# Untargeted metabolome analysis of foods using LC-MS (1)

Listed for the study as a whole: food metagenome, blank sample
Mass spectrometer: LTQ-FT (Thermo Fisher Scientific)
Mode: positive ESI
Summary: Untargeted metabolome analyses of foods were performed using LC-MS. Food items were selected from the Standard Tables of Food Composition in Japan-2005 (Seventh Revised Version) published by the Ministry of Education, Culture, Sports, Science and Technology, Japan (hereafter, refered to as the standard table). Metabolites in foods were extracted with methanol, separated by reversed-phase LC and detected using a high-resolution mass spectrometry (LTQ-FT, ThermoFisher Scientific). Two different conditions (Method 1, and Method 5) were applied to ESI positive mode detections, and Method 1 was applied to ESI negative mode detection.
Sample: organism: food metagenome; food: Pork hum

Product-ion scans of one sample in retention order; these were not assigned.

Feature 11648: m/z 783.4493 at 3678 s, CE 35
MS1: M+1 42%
# m/z, Abund
327.362, 113
446.196, 361
529.219, 158
576.072, 482
635.997, 433
709.521, 92
724.231, 577
727.040, 1000
748.276, 742
750.932, 152
752.421, 340
756.289, 127
766.739, 443
769.337, 635

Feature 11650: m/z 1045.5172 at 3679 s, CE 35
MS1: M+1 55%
# m/z, Abund
626.997, 1000
688.865, 420
997.566, 465
1035.707, 804

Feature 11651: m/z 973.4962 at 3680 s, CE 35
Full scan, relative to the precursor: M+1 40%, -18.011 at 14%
# m/z, Abund
409.277, 73
541.448, 267
612.992, 237
613.704, 214
763.960, 68
810.794, 77
826.471, 368
827.578, 535
854.916, 187
880.059, 43
907.483, 158
908.847, 40
955.079, 1000
956.608, 64

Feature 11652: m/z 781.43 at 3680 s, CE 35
# m/z, Abund
286.072, 202
455.310, 479
535.892, 408
611.999, 665
613.394, 150
649.381, 800
705.161, 508
706.984, 121
721.100, 352
722.867, 262
745.355, 351
762.426, 365
763.311, 1000

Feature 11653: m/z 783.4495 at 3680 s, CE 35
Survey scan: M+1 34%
# m/z, Abund
233.292, 182
556.357, 233
644.523, 1000

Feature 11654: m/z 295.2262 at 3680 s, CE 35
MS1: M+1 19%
# m/z, Abund
161.049, 11
165.182, 11
171.098, 17
179.125, 14
193.148, 13
211.047, 15
225.053, 14
241.253, 27
259.216, 42
276.701, 63
277.305, 1000

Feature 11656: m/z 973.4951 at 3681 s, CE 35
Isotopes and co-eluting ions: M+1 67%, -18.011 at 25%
# m/z, Abund
329.331, 452
455.213, 1000
472.505, 140
489.269, 179
506.181, 834
595.148, 267
613.620, 730
664.304, 448
754.301, 349
807.561, 970
824.355, 155
857.492, 252
903.156, 585
905.598, 678

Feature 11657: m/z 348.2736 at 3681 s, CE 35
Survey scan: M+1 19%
# m/z, Abund
136.084, 80
155.001, 201
172.992, 1000
190.017, 32
194.881, 87
211.123, 55
212.983, 989
290.775, 78
295.305, 441
302.935, 38
313.288, 579
320.975, 33
330.255, 397
331.257, 93

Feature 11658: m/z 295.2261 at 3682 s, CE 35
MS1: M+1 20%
# m/z, Abund
135.117, 10
151.026, 14
165.042, 15
171.048, 27
179.197, 11
211.183, 14
225.133, 14
241.204, 27
259.199, 46
277.265, 1000

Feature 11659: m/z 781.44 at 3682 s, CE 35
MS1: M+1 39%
# m/z, Abund
465.278, 268
474.048, 121
519.122, 158
521.421, 165
606.390, 245
622.154, 104
631.584, 218
633.661, 81
649.401, 127
661.575, 375
664.592, 93
674.516, 1000
727.162, 287
760.647, 306

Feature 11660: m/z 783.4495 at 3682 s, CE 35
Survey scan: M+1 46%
# m/z, Abund
399.924, 163
577.436, 1000
613.628, 276
616.254, 169
625.315, 263
642.278, 318
748.197, 521
766.906, 611
774.008, 308

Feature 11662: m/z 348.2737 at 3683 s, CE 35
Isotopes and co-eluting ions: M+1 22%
# m/z, Abund
155.015, 123
172.890, 1000
190.011, 28
194.914, 37
212.870, 630
274.980, 22
277.301, 43
295.109, 502
302.026, 22
311.891, 62
312.660, 286
313.277, 390
330.228, 210
331.039, 22

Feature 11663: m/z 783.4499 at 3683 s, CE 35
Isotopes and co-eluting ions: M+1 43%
# m/z, Abund
433.471, 248
437.091, 170
614.930, 307
615.936, 148
617.468, 649
632.420, 329
765.519, 1000

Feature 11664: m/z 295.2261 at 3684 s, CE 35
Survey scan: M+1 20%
# m/z, Abund
165.080, 14
171.101, 25
179.136, 16
207.214, 10
211.169, 16
241.245, 20
259.152, 34
277.271, 1000

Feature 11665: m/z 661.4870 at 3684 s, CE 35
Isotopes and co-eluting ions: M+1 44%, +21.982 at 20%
# m/z, Abund
333.278, 302
389.411, 321
504.024, 153
538.674, 115
603.883, 283
617.498, 69
630.225, 469
642.758, 388
643.774, 1000

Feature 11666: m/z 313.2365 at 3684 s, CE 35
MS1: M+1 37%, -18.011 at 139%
# m/z, Abund
136.901, 11
182.997, 11
270.933, 13
277.252, 76
295.158, 1000
304.275, 17

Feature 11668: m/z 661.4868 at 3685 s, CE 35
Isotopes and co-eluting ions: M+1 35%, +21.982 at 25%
# m/z, Abund
267.030, 256
341.365, 178
371.284, 142
375.897, 125
517.373, 178
625.520, 208
629.351, 265
643.407, 1000

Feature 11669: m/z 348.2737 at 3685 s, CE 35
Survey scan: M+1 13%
# m/z, Abund
136.974, 16
155.031, 172
172.832, 1000
189.792, 16
193.031, 11
195.115, 65
211.129, 12
212.967, 878
221.159, 13
295.105, 577
313.075, 606
330.187, 77
331.206, 42
345.387, 24

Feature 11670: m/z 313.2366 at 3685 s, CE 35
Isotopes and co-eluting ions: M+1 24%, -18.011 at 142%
# m/z, Abund
182.878, 11
277.183, 31
285.067, 12
295.271, 1000
296.159, 15

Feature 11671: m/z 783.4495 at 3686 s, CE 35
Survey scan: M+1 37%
# m/z, Abund
309.083, 1000
381.331, 347
615.462, 512
687.773, 509
747.227, 323
765.180, 141

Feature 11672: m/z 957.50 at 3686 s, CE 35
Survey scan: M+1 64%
# m/z, Abund
413.833, 365
533.827, 527
549.383, 360
553.613, 387
769.333, 590
774.827, 157
911.011, 1000
911.857, 268
939.406, 306

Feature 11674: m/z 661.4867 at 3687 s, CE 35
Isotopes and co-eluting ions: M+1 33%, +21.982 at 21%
# m/z, Abund
245.286, 494
336.074, 319
353.339, 295
365.451, 390
369.395, 277
448.292, 329
463.384, 384
488.986, 247
547.462, 351
567.537, 334
601.629, 384
643.483, 989
647.248, 1000
651.673, 668

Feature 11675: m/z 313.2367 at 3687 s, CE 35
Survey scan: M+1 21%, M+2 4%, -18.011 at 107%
# m/z, Abund
277.234, 52
295.148, 1000
295.894, 15

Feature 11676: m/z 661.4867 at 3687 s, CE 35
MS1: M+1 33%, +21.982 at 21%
# m/z, Abund
349.285, 190
403.240, 287
411.316, 170
497.221, 191
504.449, 331
515.706, 365
525.152, 399
571.282, 321
608.450, 199
609.549, 618
626.145, 318
632.444, 157
644.438, 1000
645.438, 161

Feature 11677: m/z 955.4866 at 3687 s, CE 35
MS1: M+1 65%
# m/z, Abund
345.369, 598
351.981, 223
455.334, 1000
614.812, 381
665.180, 136
682.040, 181
825.927, 296
859.529, 713
897.325, 174
921.637, 492
938.895, 891

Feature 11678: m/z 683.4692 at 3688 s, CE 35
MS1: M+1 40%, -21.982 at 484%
# m/z, Abund
253.788, 113
317.055, 124
317.692, 331
335.210, 329
352.849, 1000
525.166, 333
536.492, 93
547.589, 210
565.457, 701
615.487, 89
624.843, 173
647.175, 243
653.716, 157
665.479, 332

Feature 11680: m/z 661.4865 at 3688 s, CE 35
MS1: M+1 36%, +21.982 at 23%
# m/z, Abund
332.252, 103
500.410, 68
501.409, 155
504.187, 160
515.596, 74
527.338, 122
531.407, 106
544.162, 361
604.965, 213
612.445, 69
618.268, 87
630.215, 99
634.365, 109
644.471, 1000

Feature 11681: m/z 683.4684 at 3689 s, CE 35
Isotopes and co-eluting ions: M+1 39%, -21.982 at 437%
# m/z, Abund
235.098, 39
317.212, 102
341.411, 37
353.178, 1000
373.361, 29
394.061, 40
525.003, 43
547.546, 27
565.464, 325
608.771, 49
617.244, 72
637.036, 30
647.186, 48
665.441, 178

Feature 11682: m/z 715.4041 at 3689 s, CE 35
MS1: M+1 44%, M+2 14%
# m/z, Abund
227.096, 50
265.100, 39
267.095, 723
349.199, 245
367.204, 268
385.148, 1000
557.079, 57
578.221, 54
596.081, 96
597.144, 95
678.422, 32
679.222, 74
696.243, 74
697.271, 229

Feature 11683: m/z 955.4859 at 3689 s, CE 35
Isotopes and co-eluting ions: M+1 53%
# m/z, Abund
828.161, 19
842.478, 75
859.496, 89
880.350, 19
899.114, 79
910.193, 1000
912.668, 105
919.922, 171
927.956, 304
929.448, 117
939.625, 26
942.836, 19

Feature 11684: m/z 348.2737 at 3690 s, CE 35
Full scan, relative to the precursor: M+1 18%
# m/z, Abund
155.002, 116
156.079, 174
172.979, 728
174.017, 424
195.238, 127
212.894, 223
213.945, 291
265.164, 43
278.204, 36
296.205, 1000
307.149, 34
313.087, 119
314.043, 773
331.111, 178

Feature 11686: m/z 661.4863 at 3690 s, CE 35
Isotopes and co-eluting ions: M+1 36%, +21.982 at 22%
# m/z, Abund
460.106, 78
501.673, 80
544.302, 238
563.349, 44
594.884, 100
630.181, 43
635.009, 159
636.285, 123
644.393, 1000

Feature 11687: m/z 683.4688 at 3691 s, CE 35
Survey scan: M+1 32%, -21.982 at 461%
# m/z, Abund
317.123, 134
335.385, 138
351.177, 66
353.280, 1000
393.849, 94
508.384, 210
525.256, 64
547.590, 89
565.416, 180
621.416, 39
629.664, 60
651.578, 199
665.077, 553
665.875, 119

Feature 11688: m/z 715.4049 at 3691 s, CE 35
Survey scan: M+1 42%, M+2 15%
# m/z, Abund
267.127, 652
349.262, 130
367.202, 163
384.060, 132
385.159, 1000
556.084, 37
557.196, 65
596.290, 63
597.219, 99
661.317, 44
678.444, 40
679.209, 43
696.173, 56
697.342, 178

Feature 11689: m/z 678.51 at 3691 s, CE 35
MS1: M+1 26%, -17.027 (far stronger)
# m/z, Abund
208.059, 644
333.699, 123
409.020, 866
479.231, 204
498.456, 305
524.570, 940
535.542, 361
608.391, 1000
627.358, 982

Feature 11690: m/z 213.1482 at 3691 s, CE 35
# m/z, Abund
158.912, 15
177.081, 19
195.021, 1000

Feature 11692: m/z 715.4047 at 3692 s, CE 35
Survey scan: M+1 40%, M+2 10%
# m/z, Abund
267.058, 472
349.240, 125
367.201, 222
383.060, 27
384.255, 67
385.143, 1000
478.173, 29
560.345, 34
596.081, 84
597.165, 52
678.466, 60
679.287, 73
696.382, 56
697.250, 146

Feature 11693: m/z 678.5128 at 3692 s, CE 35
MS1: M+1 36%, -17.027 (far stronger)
# m/z, Abund
268.217, 228
285.179, 328
346.380, 125
433.332, 150
448.829, 244
533.542, 145
535.451, 761
547.419, 614
549.611, 740
648.344, 328
660.416, 908
661.427, 143
664.609, 1000
669.132, 545

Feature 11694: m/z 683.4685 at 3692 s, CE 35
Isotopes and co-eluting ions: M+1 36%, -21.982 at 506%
# m/z, Abund
336.398, 743
354.431, 1000
426.907, 234
525.770, 212
650.134, 173
666.391, 453

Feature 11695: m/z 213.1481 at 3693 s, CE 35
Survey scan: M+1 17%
# m/z, Abund
195.037, 1000

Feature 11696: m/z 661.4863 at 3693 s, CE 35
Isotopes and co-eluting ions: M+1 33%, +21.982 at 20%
# m/z, Abund
400.219, 104
435.281, 113
457.174, 153
498.283, 206
521.258, 277
527.859, 111
551.602, 167
584.608, 167
601.753, 416
617.208, 197
620.458, 142
627.542, 137
631.393, 1000
645.093, 569

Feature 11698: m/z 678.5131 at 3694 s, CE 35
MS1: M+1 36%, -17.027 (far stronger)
# m/z, Abund
241.063, 213
368.453, 56
545.623, 507
565.564, 238
580.798, 133
620.555, 92
638.446, 1000
656.372, 192
658.986, 77
660.043, 268
660.651, 195
661.755, 217

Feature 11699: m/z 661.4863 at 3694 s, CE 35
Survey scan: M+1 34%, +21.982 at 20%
# m/z, Abund
353.406, 343
367.339, 183
401.164, 193
407.375, 334
545.135, 1000
572.748, 95
645.402, 768
646.594, 170

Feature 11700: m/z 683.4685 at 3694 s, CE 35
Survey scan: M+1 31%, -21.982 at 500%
# m/z, Abund
317.224, 181
318.145, 137
335.302, 197
336.302, 159
352.709, 109
353.378, 1000
354.313, 665
565.095, 117
613.532, 183
630.177, 86
647.361, 141
648.756, 140
665.612, 636
666.328, 546

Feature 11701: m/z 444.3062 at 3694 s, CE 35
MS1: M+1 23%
# m/z, Abund
227.128, 234
250.147, 283
311.207, 199
331.384, 339
351.236, 521
366.116, 210
370.774, 301
377.982, 208
381.132, 194
384.906, 245
408.937, 617
426.657, 1000
427.399, 303
432.025, 199

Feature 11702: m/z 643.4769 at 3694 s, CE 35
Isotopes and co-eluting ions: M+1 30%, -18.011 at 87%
# m/z, Abund
255.158, 194
351.260, 215
367.128, 301
373.226, 302
377.107, 259
429.286, 323
477.259, 372
481.520, 307
487.027, 703
534.426, 491
561.137, 241
597.434, 208
611.246, 349
625.093, 1000

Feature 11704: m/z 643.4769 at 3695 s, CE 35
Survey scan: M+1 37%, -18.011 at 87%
# m/z, Abund
285.099, 207
335.265, 36
433.683, 130
560.982, 70
565.252, 64
597.505, 395
607.225, 352
613.091, 260
625.434, 1000

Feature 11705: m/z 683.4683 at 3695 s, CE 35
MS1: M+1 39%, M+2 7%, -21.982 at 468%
# m/z, Abund
283.191, 99
317.374, 93
335.330, 120
353.265, 1000
354.348, 562
447.300, 68
548.266, 111
565.373, 110
566.452, 132
645.419, 404
648.037, 330
652.629, 72
665.530, 168
666.377, 224

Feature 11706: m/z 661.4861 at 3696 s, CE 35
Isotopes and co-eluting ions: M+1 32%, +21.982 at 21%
# m/z, Abund
385.361, 73
397.408, 97
406.321, 675
416.118, 281
475.209, 934
498.286, 887
520.027, 850
545.259, 252
547.796, 316
563.421, 322
599.581, 239
601.846, 129
638.827, 142
645.498, 1000

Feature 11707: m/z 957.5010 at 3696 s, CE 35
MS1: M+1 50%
# m/z, Abund
487.284, 271
556.789, 207
631.634, 242
699.406, 158
754.598, 334
792.714, 161
797.715, 299
857.948, 290
898.502, 250
899.778, 341
911.830, 279
941.583, 1000
943.387, 152
951.711, 177

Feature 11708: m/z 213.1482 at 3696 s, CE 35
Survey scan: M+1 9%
# m/z, Abund
195.043, 1000

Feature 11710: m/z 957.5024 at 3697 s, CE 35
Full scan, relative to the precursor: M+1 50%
# m/z, Abund
340.185, 589
563.305, 366
631.750, 353
717.883, 384
860.587, 516
877.244, 112
911.604, 1000
939.626, 402

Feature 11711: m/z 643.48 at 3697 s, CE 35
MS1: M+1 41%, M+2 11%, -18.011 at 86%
# m/z, Abund
258.217, 254
375.415, 836
384.994, 249
420.246, 322
421.357, 316
446.690, 172
455.184, 143
555.349, 339
564.533, 457
599.222, 398
607.669, 351
611.245, 451
625.314, 1000
626.080, 397

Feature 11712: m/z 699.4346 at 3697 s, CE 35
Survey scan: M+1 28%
# m/z, Abund
251.121, 15
333.272, 105
350.743, 21
369.242, 1000
581.341, 26
663.469, 19
681.480, 91

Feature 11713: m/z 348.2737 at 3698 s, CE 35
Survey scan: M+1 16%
# m/z, Abund
154.949, 181
159.077, 99
172.971, 917
174.014, 767
212.853, 194
257.218, 444
258.321, 99
262.139, 142
273.047, 133
296.211, 541
314.317, 285
329.326, 208
330.654, 112
331.274, 1000

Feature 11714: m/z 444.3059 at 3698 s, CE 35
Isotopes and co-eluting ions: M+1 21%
# m/z, Abund
129.043, 187
243.064, 188
327.297, 404
330.218, 186
362.139, 190
370.182, 304
399.378, 235
407.211, 278
412.875, 259
420.661, 228
425.336, 1000
426.317, 931
427.302, 465
435.675, 483

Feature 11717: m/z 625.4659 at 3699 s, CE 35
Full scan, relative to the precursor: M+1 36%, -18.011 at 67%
# m/z, Abund
226.046, 34
263.996, 33
283.249, 44
295.274, 86
435.311, 144
444.165, 53
462.447, 70
493.423, 24
495.443, 37
507.525, 41
535.939, 25
571.630, 166
589.499, 462
607.250, 1000

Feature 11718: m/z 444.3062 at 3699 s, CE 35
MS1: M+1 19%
# m/z, Abund
272.164, 242
272.842, 286
297.137, 232
350.348, 301
350.992, 208
369.085, 226
380.314, 364
381.088, 258
385.218, 271
391.317, 223
408.832, 329
425.978, 1000
427.315, 396
434.813, 696

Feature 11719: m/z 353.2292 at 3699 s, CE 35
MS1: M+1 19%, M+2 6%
# m/z, Abund
192.785, 38
195.131, 252
227.180, 16
229.257, 23
235.134, 177
241.304, 25
259.093, 21
264.909, 18
307.373, 74
312.387, 112
317.304, 141
335.268, 1000
339.377, 57
344.351, 37

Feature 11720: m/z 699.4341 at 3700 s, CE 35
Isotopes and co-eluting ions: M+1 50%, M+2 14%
# m/z, Abund
251.076, 28
333.224, 125
351.084, 50
369.238, 1000
387.006, 21
409.761, 17
541.194, 13
563.443, 21
581.423, 19
637.429, 13
652.782, 16
681.436, 106
682.099, 11
